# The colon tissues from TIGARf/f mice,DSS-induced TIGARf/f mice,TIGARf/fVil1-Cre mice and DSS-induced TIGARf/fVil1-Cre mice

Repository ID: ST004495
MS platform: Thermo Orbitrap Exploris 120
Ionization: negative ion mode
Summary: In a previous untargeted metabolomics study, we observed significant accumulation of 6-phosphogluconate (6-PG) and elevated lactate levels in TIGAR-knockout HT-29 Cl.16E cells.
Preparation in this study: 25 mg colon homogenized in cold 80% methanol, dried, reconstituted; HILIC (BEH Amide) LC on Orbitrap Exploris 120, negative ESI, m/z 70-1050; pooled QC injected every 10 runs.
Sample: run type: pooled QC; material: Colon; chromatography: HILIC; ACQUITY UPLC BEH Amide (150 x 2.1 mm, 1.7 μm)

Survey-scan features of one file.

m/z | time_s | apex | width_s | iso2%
261.0032 | 132 | 9.6e4 | 5 | -
289.9564 | 132 | 9.1e4 | 5 | -
176.0078 | 132 | 9.0e4 | 5 | -
338.9874 | 132 | 8.7e4 | 4 | -
300.9491 | 132 | 8.7e4 | 5 | -
277.9570 | 132 | 8.4e4 | 5 | -
215.9394 | 132 | 8.4e4 | 5 | -
292.9311 | 132 | 7.4e4 | 5 | 36
202.9164 | 132 | 7.3e4 | 5 | -
344.9812 | 132 | 7.1e4 | 4 | -
290.9539 | 132 | 6.9e4 | 5 | -
271.9838 | 132 | 6.8e4 | 5 | -
279.9557 | 132 | 6.5e4 | 5 | -
269.9668 | 132 | 6.2e4 | 5 | -
270.9280 | 132 | 6.1e4 | 5 | -
210.9436 | 132 | 5.8e4 | 4 | -
210.9069 | 132 | 5.6e4 | 5 | -
208.9102 | 132 | 5.5e4 | 5 | -
279.9791 | 132 | 5.5e4 | 5 | -
203.9141 | 132 | 5.2e4 | 5 | -
316.9546 | 132 | 5.0e4 | 6 | -
182.9708 | 132 | 5.0e4 | 5 | -
321.0154 | 132 | 4.9e4 | 4 | -
229.9358 | 132 | 4.8e4 | 5 | -
217.9361 | 132 | 4.7e4 | 5 | -
221.0294 | 132 | 4.5e4 | 4 | -
170.9759 | 132 | 4.3e4 | 5 | -
263.9352 | 132 | 4.2e4 | 4 | -
275.0261 | 132 | 4.0e4 | 5 | -
272.9264 | 132 | 3.9e4 | 5 | -
291.9512 | 132 | 3.6e4 | 4 | -
302.9442 | 132 | 3.4e4 | 3 | -
284.9192 | 132 | 3.4e4 | 5 | -
283.9839 | 132 | 3.4e4 | 4 | -
295.9502 | 132 | 3.4e4 | 4 | -
301.9467 | 132 | 3.3e4 | 4 | -
273.0019 | 132 | 3.2e4 | 4 | -
230.9331 | 132 | 3.2e4 | 4 | -
219.9347 | 132 | 3.0e4 | 4 | -
246.8836 | 132 | 3.0e4 | 4 | -
